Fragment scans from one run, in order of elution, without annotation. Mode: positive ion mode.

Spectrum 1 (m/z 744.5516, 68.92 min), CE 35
m/z,Intensität
603.560,100.0

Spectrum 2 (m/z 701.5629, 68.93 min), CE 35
m/z,Intensität
364.249,100.0
683.608,59.5
365.167,46.5
599.389,22.3
671.933,15.4
682.371,15.1
571.656,10.2
409.458,8.8
296.350,8.1
570.440,6.9
455.374,6.3
338.250,6.2
657.258,5.8
303.360,5.8
663.216,4.9
542.703,4.5
666.609,3.7
658.585,3.6
568.488,3.5
585.387,3.1
244.150,2.8

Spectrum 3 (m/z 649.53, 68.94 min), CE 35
m/z,Intensität
184.005,100.0
609.911,33.7
631.477,28.0
365.379,14.0
522.288,13.8
639.955,12.4
640.976,12.1
496.821,10.2
541.183,9.1
409.311,7.1
415.439,6.8
545.697,6.8
287.037,6.3
517.122,5.9
601.995,4.7
532.184,4.6
240.059,4.2
559.358,3.4
466.525,3.2

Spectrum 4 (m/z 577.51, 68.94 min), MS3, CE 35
m/z,Intensität
265.297,100.0
320.964,29.8
239.285,28.9
303.322,24.7
181.388,22.1
485.737,20.7
338.707,18.1
283.318,16.8

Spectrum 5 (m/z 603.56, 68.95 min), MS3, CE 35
m/z,Intensität
265.298,100.0
247.310,47.8
321.407,34.2
195.386,21.9
339.469,21.6
285.510,19.9
323.553,17.9
337.717,10.6
529.634,8.1
191.042,7.5
365.297,4.5

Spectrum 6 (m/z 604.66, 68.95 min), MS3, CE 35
m/z,Intensität
268.419,100.0
530.567,97.0
321.188,65.5
247.589,49.9
295.339,28.2
322.546,25.3
512.611,23.3
186.192,18.0
248.246,16.7
304.110,12.8

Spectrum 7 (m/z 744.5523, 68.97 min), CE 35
m/z,Intensität
603.578,100.0
726.778,2.4

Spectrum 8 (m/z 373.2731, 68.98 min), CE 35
m/z,Intensität
355.300,100.0
337.380,8.0
319.380,2.8
356.080,2.2

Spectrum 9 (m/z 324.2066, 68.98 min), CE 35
m/z,Intensität
268.154,100.0
211.955,2.2

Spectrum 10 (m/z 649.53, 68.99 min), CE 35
m/z,Intensität
183.998,100.0
631.745,44.9
634.752,14.6
311.010,7.1
586.322,5.2
532.307,4.2
279.236,3.5
399.370,3.5
541.431,3.5
327.141,3.4
334.359,3.3
547.340,2.8
483.234,2.8

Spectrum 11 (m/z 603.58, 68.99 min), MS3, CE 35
m/z,Intensität
265.305,100.0
321.285,42.9
247.434,11.7
223.272,11.5
511.535,6.9
339.242,5.6
179.410,4.7
417.660,3.1
279.286,2.9
429.392,2.4

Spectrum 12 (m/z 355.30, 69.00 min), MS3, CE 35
m/z,Intensität
337.301,100.0
319.333,43.8
227.125,38.4
241.322,18.8
209.232,17.8
199.139,16.3
255.167,12.5
295.303,11.2
309.251,9.5
245.182,7.5
213.074,6.8
200.817,6.7
261.071,6.4
189.077,6.1
185.055,5.8
211.160,5.6
197.140,5.1
145.113,5.1
247.267,5.1
273.141,4.5
171.010,4.3
229.459,4.2

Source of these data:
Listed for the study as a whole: food metagenome, blank sample
Instrument: LTQ-FT (Thermo Fisher Scientific)
Sample: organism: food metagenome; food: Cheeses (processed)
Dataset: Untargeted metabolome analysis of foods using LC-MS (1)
